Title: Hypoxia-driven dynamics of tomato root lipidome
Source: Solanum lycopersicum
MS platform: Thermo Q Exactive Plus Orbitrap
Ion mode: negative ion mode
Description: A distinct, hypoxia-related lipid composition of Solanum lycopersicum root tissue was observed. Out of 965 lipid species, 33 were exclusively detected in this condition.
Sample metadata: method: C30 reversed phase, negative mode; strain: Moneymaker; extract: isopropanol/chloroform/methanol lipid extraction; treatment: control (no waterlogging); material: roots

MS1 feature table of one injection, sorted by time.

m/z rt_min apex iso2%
780.5976 20.20 1.1e5 -
214.9088 20.20 6.3e4 -
190.8876 20.23 2.8e5 -
112.9460 20.23 1.6e5 -
127.0388 20.23 1.4e5 -
826.5875 20.23 1.3e5 -
157.8999 20.23 1.3e5 -
173.8682 20.23 1.1e5 -
629.1264 20.23 7.9e4 -
214.8510 20.23 7.5e4 -
329.9017 20.23 6.2e4 -
185.8942 20.23 6.1e4 -
287.8662 20.23 5.7e4 -
142.9278 20.25 4.8e5 -
160.9728 20.25 4.6e5 -
219.8782 20.25 4.6e5 -
342.8551 20.25 4.1e5 -
224.8799 20.25 3.2e5 -
643.1786 20.25 3.2e5 22
248.9603 20.25 2.9e5 -
113.0228 20.25 2.8e5 -
336.8558 20.25 2.7e5 46
221.8784 20.25 2.7e5 -
218.8774 20.25 2.6e5 -
162.8924 20.25 2.5e5 -
332.8266 20.25 2.5e5 -
188.8871 20.25 2.1e5 -
213.9102 20.25 2.0e5 -
184.8890 20.25 1.9e5 -
256.9064 20.25 1.9e5 -
135.8936 20.25 1.7e5 -
212.8491 20.25 1.6e5 -
280.8984 20.25 1.6e5 -
206.9721 20.25 1.6e5 -
134.9206 20.25 1.5e5 -
241.8563 20.25 1.5e5 -
335.8561 20.25 1.4e5 -
102.9305 20.25 1.4e5 -
170.8323 20.25 1.3e5 -
115.9236 20.25 1.2e5 -
